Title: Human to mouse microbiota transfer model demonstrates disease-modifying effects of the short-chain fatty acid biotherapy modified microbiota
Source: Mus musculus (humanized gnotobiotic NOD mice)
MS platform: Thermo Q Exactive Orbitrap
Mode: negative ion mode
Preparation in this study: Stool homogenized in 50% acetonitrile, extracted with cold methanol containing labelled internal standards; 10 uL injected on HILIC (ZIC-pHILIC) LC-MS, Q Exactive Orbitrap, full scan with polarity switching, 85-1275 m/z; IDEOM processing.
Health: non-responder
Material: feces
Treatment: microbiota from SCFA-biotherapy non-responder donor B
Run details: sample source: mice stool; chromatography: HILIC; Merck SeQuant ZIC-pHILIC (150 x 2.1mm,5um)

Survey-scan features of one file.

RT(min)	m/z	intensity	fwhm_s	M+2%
15.68	207.0158	7.3e5	16	-
15.68	229.0826	3.3e5	14	-
15.68	471.0851	2.6e5	22	-
15.69	273.1454	8.2e5	19	-
15.71	129.0193	1.8e6	18	-
15.71	167.0348	1.7e6	17	-
15.71	346.0556	8.9e5	16	-
15.71	272.0493	6.3e5	16	-
15.71	222.0773	4.1e5	16	-
15.71	295.0669	3.8e5	16	-
15.71	444.1819	3.5e5	29	-
15.71	389.1256	2.6e5	25	-
15.72	322.1143	6.8e5	18	-
15.72	259.0822	3.6e5	22	-
15.74	210.0518	5.6e5	15	-
15.75	295.0854	9.0e5	18	-
15.77	358.1617	2.5e6	18	-
15.77	405.1148	1.8e6	20	-
15.77	111.0086	1.6e6	16	-
15.77	443.1779	1.5e6	30	-
15.77	313.1403	1.5e6	25	-
15.77	251.0559	5.1e5	18	-
15.78	223.0282	9.6e5	17	-
15.78	154.9985	7.9e5	15	-
15.78	343.0881	3.3e5	17	-
15.78	213.0992	2.8e5	13	-
15.80	210.9918	1.7e6	14	-
15.80	154.0510	6.8e5	17	-
15.80	194.9906	3.1e5	15	-
15.80	242.1145	2.8e5	16	-
15.80	210.9649	2.5e5	13	-
15.81	223.0457	6.4e5	38	-
15.81	266.0883	6.0e5	17	-
15.81	232.0458	5.1e5	16	-
15.81	406.1175	3.1e5	18	-
15.83	369.1662	7.4e5	16	-
15.83	204.9811	6.2e5	65	-
15.83	163.0400	3.3e5	16	-
15.83	365.0993	3.0e5	17	-
15.83	303.1324	2.9e5	17	-
15.84	301.1033	5.5e5	28	-
15.84	333.0593	2.4e5	16	-
15.84	314.1444	2.3e5	27	-
15.86	286.0687	1.7e6	14	-
15.86	233.0777	1.2e6	33	-
15.86	328.0165	2.8e5	15	-
15.87	196.0702	5.6e5	15	-
15.87	230.0668	5.6e5	22	-
15.87	122.0247	4.4e5	19	-
15.87	134.0471	3.1e5	23	-
15.89	315.1311	1.7e6	19	-
15.89	367.0873	3.8e5	22	-
15.89	363.0926	2.5e5	29	-
15.90	296.0886	1.5e6	28	-
15.90	166.0145	8.6e5	15	-
15.90	321.1312	6.1e5	34	-
15.90	299.0992	4.4e5	27	-
15.90	212.0443	4.1e5	15	-
15.92	104.0353	2.4e6	15	-
15.92	315.0709	4.6e5	18	-
15.92	453.1240	2.8e5	16	-
15.95	271.1048	1.5e6	17	-
15.95	181.0141	5.6e5	19	-
15.97	218.0127	1.1e6	16	-
15.97	374.1314	3.3e5	23	-
15.97	468.1496	3.2e5	30	-
15.97	222.9917	2.8e5	31	-
15.97	346.1266	2.4e5	30	-
15.98	293.1355	3.9e5	15	-
15.98	108.0424	2.9e5	13	-
16.00	323.1339	4.0e5	16	-
16.00	255.0721	3.9e5	21	-
16.00	263.0772	3.3e5	16	-
16.00	259.1412	2.5e5	14	-
16.01	95.9856	8.0e5	22	-
16.01	160.0251	6.2e5	16	-
16.01	282.0650	6.1e5	28	-
16.01	241.0024	5.0e5	35	-
16.01	339.1097	4.4e5	12	-
16.01	195.0298	4.0e5	15	-
16.01	489.1939	2.7e5	21	-
16.03	416.2147	2.8e5	20	-
16.03	208.0615	2.4e5	50	-
16.04	446.1889	4.3e5	23	-
16.04	216.1352	4.1e5	18	-
16.04	305.1353	3.2e5	20	-
16.04	171.0299	2.6e5	20	-
16.06	391.1719	3.9e5	18	-
16.06	322.0445	3.4e5	15	-
16.07	305.0811	1.1e6	10	-
16.07	303.0947	4.2e5	13	-
16.09	265.0566	7.7e5	16	80
16.09	281.1256	4.5e5	15	-
16.09	116.0175	3.8e5	18	-
16.09	231.1350	3.1e5	18	-
16.11	232.0285	1.8e6	18	5
16.11	359.0618	1.6e6	20	-
16.11	291.0722	1.5e6	18	-
16.11	349.1615	1.0e6	42	-
16.11	228.1716	9.3e5	22	-
16.11	317.1470	5.4e5	19	-
16.11	128.0175	2.9e5	18	-
16.12	286.0605	1.3e6	18	-
16.12	432.1735	8.6e5	25	-
16.12	258.0616	4.3e5	22	-
16.12	246.0731	3.5e5	21	-
16.12	415.1713	2.6e5	51	-
16.12	221.0125	2.5e5	15	-
16.14	293.0455	5.3e5	15	-
16.14	255.0509	5.2e5	21	-
16.14	179.0274	3.2e5	13	-
16.14	301.1176	2.5e5	17	-
16.15	240.0513	3.7e5	20	-
16.15	284.0235	3.5e5	16	-
16.15	268.0858	3.0e5	14	-
16.15	255.1349	2.5e5	19	-
16.17	321.0872	4.6e5	20	-
16.18	289.1403	6.2e5	24	-
16.20	327.1565	6.2e5	15	-
16.21	333.0824	1.0e6	24	-
16.21	219.0621	5.8e5	17	-
16.21	323.0618	3.6e5	21	-
16.21	333.0596	2.6e5	15	-
16.21	404.1208	2.5e5	13	-
16.21	297.0613	2.4e5	20	-
16.23	132.0666	1.3e6	14	-
16.23	301.0790	2.6e5	24	-
16.23	140.0118	2.4e5	22	-
16.26	95.9856	1.1e6	15	-
16.26	359.1573	2.9e5	22	-
16.26	209.0124	2.8e5	18	-
16.28	286.0028	3.9e5	21	-
16.29	332.1462	1.8e6	19	-
16.29	167.9971	1.0e6	14	-
16.29	461.1887	8.5e5	65	-
16.29	145.0617	3.8e5	21	-
16.29	430.1013	3.6e5	22	-
16.31	398.1318	3.1e5	15	-
16.31	398.1925	2.6e5	17	-
16.32	343.0893	7.6e5	16	-
16.34	307.1147	7.1e5	19	-
16.34	286.0787	3.4e5	55	-
16.35	262.0567	2.4e6	17	-
16.35	230.0304	8.6e5	17	-
16.37	247.0307	3.5e5	14	-
16.38	433.1820	1.3e6	22	-
16.38	352.0883	5.0e5	27	-
16.38	325.0930	4.5e5	16	-
16.38	168.0301	3.2e5	19	-
16.38	130.5247	2.4e5	17	-
16.40	309.1184	2.4e5	15	-
16.41	293.0993	7.0e5	25	-
16.41	332.1114	2.7e5	55	-
16.43	315.1310	1.4e6	22	-
16.43	381.2141	5.9e5	18	-
16.43	282.1070	5.1e5	14	-
16.43	345.0942	2.4e5	31	-
16.45	323.1458	1.5e6	25	-
16.45	298.0813	1.2e6	14	-
16.45	322.0777	1.0e6	19	-
16.45	437.1412	4.2e5	18	-
16.45	189.0040	3.6e5	15	-
16.46	178.0720	1.6e6	17	-
16.51	276.0723	1.9e6	22	-
16.51	175.0247	1.8e6	47	-
16.51	327.0832	1.5e6	16	-
16.51	324.1493	2.5e5	21	-
16.52	389.1314	6.2e5	19	-
16.54	487.3054	1.5e6	160	-
16.54	274.1046	7.5e5	19	-
16.54	295.1297	7.5e5	14	-
16.54	251.1398	3.2e5	14	-
16.55	203.0672	1.7e6	17	-
16.55	367.1983	7.7e5	17	-
16.55	270.0732	7.2e5	16	-
16.55	364.1723	3.3e5	26	-
16.55	355.0882	2.5e5	18	-
16.57	261.1454	7.1e5	18	-
16.58	353.0721	1.8e6	27	-
16.58	187.0247	4.3e5	15	-
16.58	290.0875	3.9e5	18	-
16.62	156.9391	3.5e5	44	-
16.62	133.0032	3.3e5	7	-
16.62	133.0224	2.7e5	16	-
16.63	163.0248	3.6e5	30	-
16.63	133.0319	2.7e5	9	-
16.63	161.9524	2.3e5	52	-
16.65	172.9169	1.2e6	77	-
16.65	274.1407	6.0e5	18	-
16.65	347.1097	5.6e5	21	-
16.65	216.9157	4.2e5	40	-
16.68	162.9475	7.0e5	54	-
16.68	469.2035	4.9e5	29	-
16.69	138.9414	8.5e5	63	-
16.69	204.9132	3.7e5	57	-
16.69	133.0246	3.1e5	16	-
16.69	331.1261	3.0e5	18	-
16.71	280.0128	6.0e5	15	-
16.71	316.0794	4.6e5	13	-
16.72	200.9418	5.4e5	64	-
